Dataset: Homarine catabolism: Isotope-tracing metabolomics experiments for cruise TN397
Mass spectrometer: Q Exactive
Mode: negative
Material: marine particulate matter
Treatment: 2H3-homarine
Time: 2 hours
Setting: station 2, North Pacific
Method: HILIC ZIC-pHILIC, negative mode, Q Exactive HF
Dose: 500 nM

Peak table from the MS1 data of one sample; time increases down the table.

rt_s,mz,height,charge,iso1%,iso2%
188,137.0711,5.7e4,-,-,-
188,139.9372,5.5e4,-,-,-
188,230.1048,5.3e4,-,-,-
189,61.0430,5.7e4,-,-,-
189,116.9334,4.5e4,-,-,-
190,87.0440,3.7e5,-,-,-
190,103.0390,2.0e5,-,-,-
190,61.0096,5.4e4,-,-,-
190,325.1846,4.4e4,-,-,-
192,221.1546,6.9e4,-,-,-
192,227.2016,4.9e4,-,-,-
192,222.9699,4.7e4,-,-,-
193,308.0482,6.0e4,-,-,-
193,238.1278,5.4e4,-,-,-
193,80.0106,4.7e4,-,-,-
194,115.0058,4.8e4,-,-,-
195,138.0187,9.2e4,-,-,-
195,248.7659,9.0e4,-,-,-
195,105.9823,6.9e4,-,-,-
195,196.0624,5.7e4,-,-,-
195,211.9121,5.1e4,-,-,-
195,75.0076,4.9e5,-,-,-
195,249.1779,6.4e4,-,-,-
195,99.0077,5.7e4,-,-,-
195,93.0196,5.1e4,-,-,-
195,106.0969,5.0e4,-,-,-
196,214.0804,7.0e4,-,-,-
196,127.0390,4.7e4,-,-,-
197,93.0334,2.3e5,-,-,-
197,137.0347,2.1e5,-,-,-
197,154.0614,7.7e4,-,-,-
197,126.0299,5.6e4,-,-,-
197,126.0664,5.2e4,-,-,-
197,193.0727,5.0e4,-,-,-
197,228.0699,4.4e4,-,-,-
198,76.9868,4.5e5,-,-,-
198,192.9130,1.2e5,-,-,-
198,93.0447,9.5e4,-,-,-
198,80.0243,6.2e4,-,-,-
198,97.0509,5.4e4,-,-,-
198,74.9926,4.6e4,-,-,-
199,114.9352,8.7e4,-,-,-
199,194.9100,8.3e4,-,-,-
199,229.0845,4.4e4,-,-,-
200,61.0015,3.4e5,-,-,-
200,142.0402,7.7e4,-,-,-
200,91.0389,6.5e4,-,-,-
200,61.0089,4.6e4,-,-,-
201,200.0574,5.4e4,-,-,-
202,61.0048,1.2e5,-,-,-
202,61.0361,7.7e4,-,-,-
204,160.9718,8.5e4,-,-,-
205,228.0889,6.4e4,-,-,-
205,164.0570,4.6e4,-,-,-
206,110.9747,2.4e5,-,-,-
206,135.0303,1.2e5,-,-,-
206,117.0197,7.6e4,-,-,-
206,243.0998,6.3e4,-,-,-
206,119.0353,6.1e4,-,-,-
206,172.0705,5.9e4,-,-,-
206,110.0712,5.2e4,-,-,-
206,66.0166,5.1e4,-,-,-
206,217.1193,5.0e4,-,-,-
207,284.2680,1.2e5,-,-,-
207,143.0353,6.8e4,-,-,-
207,112.0506,5.9e4,-,-,-
207,179.0571,5.4e4,-,-,-
207,139.0616,4.5e4,-,-,-
207,98.9657,2.2e5,-,-,-
207,61.0044,1.4e5,-,-,-
208,122.0238,4.0e5,-,-,-
208,113.0234,4.5e4,-,-,-
209,134.0589,8.1e4,-,-,-
209,146.0544,6.9e4,-,-,-
209,119.0478,5.2e4,-,-,-
210,61.0269,9.6e4,-,-,-
210,92.0260,5.9e4,-,-,-
212,84.9500,2.0e5,-,-,-
212,134.0543,5.2e4,-,-,-
213,83.0433,8.4e4,-,-,-
214,82.9598,6.7e4,-,-,-
214,61.0430,5.3e4,-,-,-
216,213.0727,7.0e4,-,-,-
216,178.0264,6.7e4,-,-,-
216,93.0193,4.9e4,-,-,-
217,155.0012,8.0e4,-,-,-
217,227.2018,5.5e4,-,-,-
217,117.0910,4.6e4,-,-,-
217,115.0057,4.4e4,-,-,-
218,122.0349,3.7e5,-,-,-
218,84.0443,1.1e5,-,-,-
218,114.9352,8.1e4,-,-,-
218,201.0890,7.1e4,-,-,-
220,473.2833,5.7e4,-,-,-
220,227.1048,5.1e4,-,-,-
220,115.0139,4.7e4,-,-,-
220,124.0588,4.6e4,-,-,-
220,134.8937,4.4e4,-,-,-
220,202.0731,1.5e5,-,-,-
220,117.0196,1.0e5,-,-,-
220,119.0353,9.2e4,-,-,-
220,150.0300,8.7e4,-,-,-
220,164.0571,6.9e4,-,-,-
220,85.0032,6.4e4,-,-,-
220,96.0192,6.1e4,-,-,-
220,193.0727,5.8e4,-,-,-
220,230.1048,5.0e4,-,-,-
220,126.0299,4.6e4,-,-,-
221,80.0106,5.8e4,-,-,-
222,103.0390,3.1e5,-,-,-
223,172.0703,4.7e4,-,-,-
224,98.9657,2.3e5,-,-,-
224,139.9372,6.3e4,-,-,-
224,229.0844,4.6e4,-,-,-
224,158.0544,4.5e4,-,-,-
224,116.9334,4.4e4,-,-,-
225,122.0350,5.0e5,-,-,-
225,87.0076,2.7e5,-,-,-
225,117.0196,1.1e5,-,-,-
225,170.9963,8.5e4,-,-,-
225,111.0077,7.4e4,-,-,-
225,211.0735,7.3e4,-,-,-
225,97.0032,5.9e4,-,-,-
225,113.0234,5.8e4,-,-,-
225,222.9699,5.1e4,-,-,-
225,207.0880,4.9e4,-,-,-
226,174.0779,1.5e5,-,-,-
226,213.0892,1.5e5,-,-,-
226,218.1046,6.6e4,-,-,-
226,147.0303,5.8e4,-,-,-
226,123.0302,5.6e4,-,-,-
226,132.0193,4.7e4,-,-,-
226,129.0448,4.4e4,-,-,-
227,115.0390,3.9e5,-,-,-
227,117.0447,8.7e4,-,-,-
227,61.0113,5.7e4,-,-,-
227,239.1129,5.0e4,-,-,-
227,108.0447,4.8e4,-,-,-
228,76.9868,4.7e5,-,-,-
228,176.0572,6.6e4,-,-,-
228,151.0506,5.5e4,-,-,-
228,159.0305,4.7e4,-,-,-
229,166.0617,7.1e4,-,-,-
229,131.0434,5.9e4,-,-,-
229,143.0354,5.7e4,-,-,-
229,93.0194,5.6e4,-,-,-
230,187.1084,6.9e4,-,-,-
230,134.0544,6.2e4,-,-,-
230,136.9475,4.5e4,-,-,-
231,129.0184,1.6e5,-,-,-
231,99.0553,6.2e4,-,-,-
232,134.0589,7.6e4,-,-,-
232,237.0893,5.0e4,-,-,-
232,61.0010,5.8e5,-,-,-
232,98.9657,2.5e5,-,-,-
233,134.0462,1.5e5,-,-,-
233,110.0430,1.3e5,-,-,-
233,152.0379,1.0e5,-,-,-
233,239.1401,5.8e4,-,-,-
234,191.0933,1.2e5,-,-,-
234,117.0196,8.8e4,-,-,-
234,122.0238,6.3e4,-,-,-
234,152.0822,4.4e4,-,-,-
235,207.0660,4.0e5,-,-,-
235,211.0973,9.3e4,-,-,-
235,163.0757,9.1e4,-,-,-
235,105.9825,6.2e4,-,-,-
235,473.2833,4.8e4,-,-,-
235,79.9562,4.5e4,-,-,-
236,249.1775,5.0e4,-,-,-
236,215.0930,4.6e4,-,-,-
239,115.0058,4.3e4,-,-,-
240,158.0464,1.3e5,-,-,-
240,61.0051,8.1e4,-,-,-
241,76.9869,4.1e5,-,-,-
241,103.0291,5.4e4,-,-,-
242,89.0134,2.7e5,-,-,-
242,119.0604,1.7e5,-,-,-
243,108.0556,5.8e5,-,-,-
243,90.0086,5.6e5,-,-,-
243,159.0669,5.6e5,-,-,-
243,175.0619,5.5e5,-,-,-
243,96.0556,5.1e5,-,-,-
243,111.0189,4.9e5,-,-,-
243,138.0664,4.8e5,-,-,-
243,108.0192,4.2e5,-,-,-
243,162.0666,4.1e5,-,-,-
243,177.0776,3.8e5,-,-,-
243,160.0621,3.7e5,-,-,-
243,161.0461,3.5e5,-,-,-
243,125.0347,3.2e5,-,-,-
243,189.0777,3.2e5,-,-,-
243,121.0397,3.2e5,-,-,-
243,179.0569,2.9e5,-,-,-
243,146.0715,2.9e5,-,-,-
243,172.0622,2.9e5,-,-,-
243,202.0732,2.9e5,-,-,-
243,162.0778,2.8e5,-,-,-
243,112.0506,2.8e5,-,-,-
243,69.0082,2.7e5,-,-,-
243,119.0241,2.7e5,-,-,-
243,144.0559,2.7e5,-,-,-
243,190.0730,2.7e5,-,-,-
243,174.0779,2.5e5,-,-,-
243,225.0892,2.5e5,-,-,-
243,112.0399,2.5e5,-,-,-
243,160.0509,2.4e5,-,-,-
243,98.0349,2.4e5,-,-,-
243,137.0347,2.4e5,-,-,-
243,200.0937,2.4e5,-,-,-
243,216.0889,2.4e5,-,-,-
243,140.0456,2.4e5,-,-,-
243,101.0597,2.3e5,-,-,-
243,161.0825,2.3e5,-,-,-
243,127.0503,2.3e5,-,-,-
243,113.0346,2.2e5,-,-,-
243,152.0457,2.2e5,-,-,-
243,165.0775,2.2e5,-,-,-
243,184.0624,2.1e5,-,-,-
243,94.0400,2.0e5,-,-,-
243,191.0934,2.0e5,-,-,-
243,137.0459,2.0e5,-,-,-
243,198.0782,1.9e5,-,-,-
243,126.0664,1.9e5,-,-,-
243,94.0287,1.9e5,-,-,-
243,173.0462,1.9e5,-,-,-
243,148.0620,1.8e5,-,-,-
243,178.0616,1.8e5,-,-,-
243,187.0619,1.7e5,-,-,-
243,146.0351,1.7e5,-,-,-
243,204.0886,1.7e5,-,-,-
243,164.0458,1.6e5,-,-,-
243,117.0197,1.6e5,-,-,-
243,151.0617,1.6e5,-,-,-
243,80.0243,1.6e5,-,-,-
243,201.0779,1.6e5,-,-,-
243,123.0189,1.6e5,-,-,-
243,122.0714,1.6e5,-,-,-
243,110.0713,1.6e5,-,-,-
243,139.0504,1.5e5,-,-,-
243,147.0304,1.5e5,-,-,-
243,95.0603,1.5e5,-,-,-
243,126.0299,1.4e5,-,-,-
243,138.0300,1.4e5,-,-,-
243,201.0891,1.4e5,-,-,-
243,193.0726,1.4e5,-,-,-
243,149.0824,1.3e5,-,-,-
243,93.0196,1.3e5,-,-,-
243,178.0729,1.3e5,-,-,-
243,110.0237,1.3e5,-,-,-
243,239.1055,1.2e5,-,-,-
243,151.0505,1.2e5,-,-,-
243,205.0726,1.2e5,-,-,-
243,99.0553,1.1e5,-,-,-
243,191.0570,1.1e5,-,-,-
243,115.0502,1.1e5,-,-,-
243,220.0837,1.1e5,-,-,-
243,72.9919,1.1e5,-,-,-
243,230.1048,1.0e5,-,-,-
243,137.0711,1.0e5,-,-,-
243,164.0571,1.0e5,-,-,-
243,218.1045,1.0e5,-,-,-
243,176.0573,9.7e4,-,-,-
243,199.0734,9.3e4,-,-,-
243,203.0934,8.9e4,-,-,-
243,196.0625,8.8e4,-,-,-
243,228.0889,8.5e4,-,-,-
243,243.1000,8.3e4,-,-,-
243,96.0444,7.9e4,-,-,-
243,74.9927,7.6e4,-,-,-
243,255.1000,7.3e4,-,-,-
243,179.0934,7.0e4,-,-,-
243,227.1049,6.6e4,-,-,-
243,189.0890,6.4e4,-,-,-
243,112.0142,6.4e4,-,-,-
243,114.0550,6.1e4,-,-,-
243,165.0411,5.8e4,-,-,-
243,129.0295,5.0e4,-,-,-
243,239.1129,4.7e4,-,-,-
243,248.9004,4.6e4,-,-,-
244,134.0714,4.0e5,-,-,-
244,67.0289,3.6e5,-,-,-
244,173.0826,3.4e5,-,-,-
244,149.0460,3.4e5,-,-,-
244,98.0236,3.2e5,-,-,-
244,84.0192,3.0e5,-,-,-
244,104.0243,1.8e5,-,-,-
244,164.0822,1.7e5,-,-,-
244,96.0080,1.5e5,-,-,-
244,174.0666,1.2e5,-,-,-
244,176.0823,1.2e5,-,-,-
244,158.0717,1.0e5,-,-,-
244,100.0029,9.6e4,-,-,-
244,101.0345,8.9e4,-,-,-
244,237.0893,8.4e4,-,-,-
244,187.0732,8.0e4,-,-,-
244,169.0514,7.0e4,-,-,-
244,61.0430,6.4e4,-,-,-
244,158.0546,6.0e4,-,-,-
244,211.0734,5.8e4,-,-,-
244,187.0982,5.5e4,-,-,-
244,157.0113,4.7e4,-,-,-
245,77.9685,5.4e4,-,-,-
246,116.9334,4.4e4,-,-,-
247,172.9573,1.1e5,-,-,-
248,248.7664,1.0e5,-,-,-
248,61.9695,7.3e4,-,-,-
248,82.9598,7.3e4,-,-,-
248,308.0484,4.6e4,-,-,-
250,239.1399,5.7e4,-,-,-
252,106.0972,4.4e4,-,-,-
253,87.0440,4.4e5,-,-,-
253,96.9763,2.9e5,-,-,-
253,91.0210,2.3e5,-,-,-
253,249.1776,8.3e4,-,-,-
253,221.1546,4.6e4,-,-,-
254,61.9614,1.7e5,-,-,-
254,62.0124,1.3e5,-,-,-
254,238.1279,5.3e4,-,-,-
254,94.9307,5.1e4,-,-,-
255,79.0290,1.2e5,-,-,-
255,117.0911,5.8e4,-,-,-
255,316.7390,4.9e4,-,-,-
256,76.9868,4.1e5,-,-,-
256,99.0189,2.8e5,-,-,-
257,156.0560,1.0e5,-,-,-
257,94.0035,1.0e5,-,-,-
257,61.0267,1.0e5,-,-,-
257,213.0728,8.9e4,-,-,-
257,139.0616,6.7e4,-,-,-
257,122.0238,5.6e4,-,-,-
257,164.0570,4.6e4,-,-,-
258,98.9657,2.1e5,-,-,-
258,115.0058,5.8e4,-,-,-
259,62.9842,2.8e5,-,-,-
259,61.0360,1.4e5,-,-,-
259,143.0354,9.0e4,-,-,-
259,131.0435,8.2e4,-,-,-
259,230.1047,6.8e4,-,-,-
260,63.9914,4.1e5,-,-,-
260,120.0193,1.3e5,-,-,-
260,61.9779,1.2e5,-,-,-
260,146.0545,1.2e5,-,-,-
260,119.0353,1.0e5,-,-,-
260,273.0767,8.1e4,-,-,-
260,227.0853,6.2e4,-,-,-
260,78.9657,5.8e4,-,-,-
261,133.0591,1.3e5,-,-,-
261,114.9352,1.0e5,-,-,-
261,191.0568,5.1e4,-,-,-
262,172.0622,3.4e5,-,-,-
262,116.0244,3.3e5,-,-,-
262,198.0782,2.4e5,-,-,-
262,174.0779,1.9e5,-,-,-
262,184.0623,1.8e5,-,-,-
262,213.0892,1.6e5,-,-,-
262,151.0617,1.5e5,-,-,-
262,115.0291,1.3e5,-,-,-
262,191.0933,1.3e5,-,-,-
262,188.0935,1.3e5,-,-,-
262,146.0463,1.2e5,-,-,-
262,125.0710,1.2e5,-,-,-
262,121.0590,1.1e5,-,-,-
262,183.0670,1.0e5,-,-,-
262,123.0302,9.3e4,-,-,-
262,228.0888,8.4e4,-,-,-
262,237.0894,7.8e4,-,-,-
262,96.0192,7.7e4,-,-,-
262,158.0353,6.8e4,-,-,-
262,205.0722,6.2e4,-,-,-
262,78.9177,5.6e4,-,-,-
263,209.9487,2.9e5,-,-,-
263,146.9651,1.7e5,-,-,-
263,261.1093,6.1e4,-,-,-
263,112.0142,4.7e4,-,-,-
264,61.0269,1.0e5,-,-,-
266,61.0430,6.5e4,-,-,-
266,222.9697,5.9e4,-,-,-
267,235.9535,6.2e4,-,-,-
268,214.0792,7.5e4,-,-,-
268,61.0094,5.8e4,-,-,-
268,199.0620,4.5e4,-,-,-
270,61.0361,7.8e4,-,-,-
270,91.0389,6.5e4,-,-,-
271,137.0710,4.5e4,-,-,-
271,176.0935,4.3e4,-,-,-
271,135.0191,4.3e4,-,-,-
272,112.0393,5.8e4,-,-,-
272,200.0573,5.5e4,-,-,-
272,126.0299,5.3e4,-,-,-
272,97.0032,4.5e4,-,-,-
273,99.0076,6.4e4,-,-,-
273,227.0837,4.9e4,-,-,-
274,147.0304,9.1e4,-,-,-
274,123.0666,2.3e5,-,-,-
274,158.0464,1.6e5,-,-,-
274,142.0401,1.3e5,-,-,-
274,210.0784,1.3e5,-,-,-
274,156.0559,1.2e5,-,-,-
274,188.0573,1.0e5,-,-,-
